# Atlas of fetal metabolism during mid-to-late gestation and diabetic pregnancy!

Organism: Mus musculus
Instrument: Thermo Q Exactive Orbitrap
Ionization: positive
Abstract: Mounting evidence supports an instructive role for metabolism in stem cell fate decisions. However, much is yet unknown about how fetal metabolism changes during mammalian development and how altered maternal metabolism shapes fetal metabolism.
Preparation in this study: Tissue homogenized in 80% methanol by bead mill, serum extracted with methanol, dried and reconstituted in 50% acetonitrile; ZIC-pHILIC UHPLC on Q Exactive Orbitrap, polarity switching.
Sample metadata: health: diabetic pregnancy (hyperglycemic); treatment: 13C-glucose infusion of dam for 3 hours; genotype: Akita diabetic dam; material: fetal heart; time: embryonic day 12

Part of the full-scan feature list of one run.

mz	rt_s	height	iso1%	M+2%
166.0731	236	2.5e5	8	-
164.0921	236	2.2e5	8	22
148.1334	236	6.6e4	-	-
192.0692	236	6.2e4	-	-
155.0454	236	5.6e4	-	-
218.1027	236	4.2e4	-	-
171.0767	236	4.0e4	-	-
296.0897	236	3.8e4	-	-
178.1335	236	3.5e4	-	-
134.0725	236	2.3e4	-	-
254.1237	236	2.2e4	-	-
353.2072	236	2.2e4	-	-
326.1462	236	1.9e4	-	-
126.0665	236	1.9e4	-	-
212.1121	236	1.9e4	-	-
196.0971	236	1.7e4	-	-
246.0977	236	1.7e4	-	-
275.1240	236	1.4e4	-	-
226.0825	239	2.1e5	12	-
300.1209	239	1.3e5	11	-
298.1149	239	1.3e5	11	-
237.0872	239	1.2e5	-	-
144.9824	239	1.1e5	-	-
166.0788	239	1.0e5	-	-
166.0619	239	1.0e5	-	-
385.1971	239	1.0e5	19	-
166.0310	239	8.7e4	-	-
328.1393	239	4.4e4	-	-
400.1614	239	4.1e4	-	-
183.0769	239	2.8e4	-	-
198.0435	239	2.6e4	-	-
462.1906	239	2.5e4	-	-
447.3588	239	2.4e4	-	-
293.0471	239	2.1e4	-	-
276.1444	239	1.9e4	-	-
437.1701	239	1.9e4	-	-
263.1103	239	1.6e4	-	-
117.1027	239	1.5e4	-	-
294.1549	242	1.3e5	25	13
188.0684	242	6.1e4	-	-
141.0660	242	6.1e4	-	-
205.0476	242	5.9e4	-	-
103.0548	242	4.8e4	-	-
257.1495	242	4.7e4	-	-
152.0379	242	4.5e4	-	-
166.0567	242	4.1e4	-	-
212.0146	242	4.0e4	-	-
324.1291	242	4.0e4	-	-
331.1653	242	4.0e4	-	-
288.0919	242	3.5e4	-	-
198.1339	242	3.5e4	-	-
166.1140	242	3.3e4	-	-
212.1090	242	3.0e4	-	-
131.0495	242	2.8e4	-	-
167.0336	242	2.7e4	-	-
185.0575	242	2.7e4	-	-
336.1926	242	2.4e4	-	-
345.1114	242	2.3e4	-	-
190.0866	242	2.2e4	-	-
189.0873	242	2.2e4	-	-
244.0640	242	2.2e4	-	-
131.0706	242	2.1e4	-	-
210.1146	242	2.0e4	-	-
241.1284	242	1.9e4	-	-
198.0891	242	1.9e4	-	-
252.0486	242	1.7e4	-	-
151.0869	242	1.7e4	-	-
125.0601	242	1.5e4	-	-
150.0764	246	2.1e5	-	-
114.0555	246	1.5e5	12	-
212.0848	246	9.0e4	-	-
149.0811	246	6.8e4	-	-
404.2184	246	6.3e4	27	-
382.2007	246	5.2e4	-	-
149.0600	246	4.9e4	-	-
300.1748	246	4.2e4	-	-
329.0845	246	3.3e4	-	-
230.1581	246	3.3e4	-	-
118.0656	246	3.1e4	-	-
354.1931	246	2.6e4	-	-
476.2296	246	2.3e4	-	-
472.1819	246	2.2e4	-	-
113.0351	246	2.2e4	-	-
450.1905	246	2.0e4	-	-
245.0772	246	1.9e4	-	-
201.0874	246	1.8e4	-	-
448.1752	246	1.7e4	-	-
265.1396	249	2.5e5	9	-
192.0869	249	1.5e5	9	-
216.1233	249	1.4e5	-	-
166.1103	249	1.3e5	-	-
166.1441	249	9.6e4	-	-
242.1582	249	9.5e4	-	-
166.0939	249	9.4e4	-	-
270.1549	249	9.2e4	-	-
446.2194	249	7.3e4	-	-
210.0507	249	6.3e4	-	-
166.0924	249	5.8e4	-	-
302.1600	249	5.5e4	-	-
227.1392	249	5.2e4	-	-
333.1328	249	4.1e4	-	-
168.0906	249	3.9e4	-	-
478.1470	249	3.6e4	-	-
212.1494	249	3.0e4	-	-
406.1339	249	2.8e4	-	-
202.0147	249	2.7e4	-	-
280.1445	249	2.7e4	-	-
195.0883	249	2.5e4	-	-
167.1486	249	2.3e4	-	-
311.1511	249	2.3e4	-	-
161.1004	249	2.2e4	-	-
352.1240	249	1.7e4	-	-
248.0644	249	1.5e4	-	-
298.1671	252	1.2e5	-	-
281.1406	252	1.1e5	-	-
302.1386	252	8.1e4	-	-
208.0643	252	3.4e4	-	-
167.1144	252	3.1e4	-	-
303.1216	252	3.0e4	-	-
251.0547	252	1.7e4	-	-
159.0630	255	1.6e5	-	-
101.0603	255	7.6e4	-	-
212.0644	255	6.8e4	-	-
254.1407	255	6.7e4	-	-
328.1774	255	4.9e4	-	-
166.1418	255	4.3e4	-	-
255.1350	255	4.1e4	-	-
166.0503	255	3.9e4	-	-
384.2038	255	3.2e4	-	-
297.1712	255	2.7e4	-	-
167.0696	255	1.9e4	-	-
83.0499	255	1.9e4	-	-
237.1142	255	1.9e4	-	-
182.0485	255	1.9e4	-	-
174.0764	258	1.4e5	-	-
258.0813	258	1.2e5	-	-
252.1251	258	1.0e5	29	-
212.1042	258	5.3e4	-	-
212.0119	258	4.3e4	-	-
129.1027	258	4.0e4	-	-
212.0570	258	3.5e4	-	-
180.0692	258	3.2e4	-	-
137.0376	258	2.8e4	-	-
330.0600	258	2.5e4	-	-
325.1121	258	2.4e4	-	-
137.0030	258	2.4e4	-	-
251.1289	258	2.2e4	-	-
264.1080	258	1.7e4	-	-
169.0611	258	1.6e4	-	-
356.1551	258	1.4e4	-	-
164.0378	261	2.0e5	-	-
132.1184	261	1.4e5	-	-
293.1345	261	6.1e4	-	-
85.0277	261	3.6e4	-	-
137.0402	261	3.4e4	-	-
144.1211	261	2.2e4	-	-
256.0969	261	2.0e4	-	-
103.0508	261	2.0e4	-	-
167.0375	261	1.6e4	-	-
268.1756	264	1.5e5	-	-
200.1763	264	1.4e5	13	-
178.0614	264	7.6e4	-	-
205.1199	264	6.6e4	-	-
412.2348	264	6.4e4	-	-
138.0432	264	6.2e4	-	-
573.1742	264	5.8e4	-	-
137.0631	264	5.3e4	-	-
120.1023	264	4.5e4	-	-
137.0275	264	4.3e4	-	-
117.1391	264	4.2e4	-	-
350.1447	264	3.2e4	-	-
311.1271	264	2.5e4	-	-
361.1394	264	2.1e4	-	-
438.1972	264	1.9e4	-	-
278.2115	264	1.6e4	-	-
304.2483	264	1.5e4	-	-
279.1017	264	1.3e4	-	-
169.1338	264	1.1e4	-	-
240.1093	268	2.6e5	11	-
204.0890	268	2.5e5	-	-
132.0845	268	1.5e5	-	-
413.3737	268	4.7e4	-	-
201.1237	268	2.8e4	-	-
370.1157	268	2.2e4	-	-
273.0845	268	2.2e4	-	-
203.0819	268	1.8e4	-	-
186.1240	268	1.8e4	-	-
132.1189	271	2.0e5	-	-
197.1135	271	1.6e5	-	-
204.1628	271	1.5e5	-	-
85.0283	271	1.3e5	-	-
175.0019	271	1.1e5	-	-
204.1075	271	9.6e4	-	-
221.0922	271	9.0e4	-	-
342.3117	271	8.2e4	-	-
132.1232	271	6.1e4	-	-
295.0662	271	3.9e4	-	-
384.0680	271	3.5e4	-	-
176.0661	271	3.4e4	-	-
231.1083	271	2.8e4	-	-
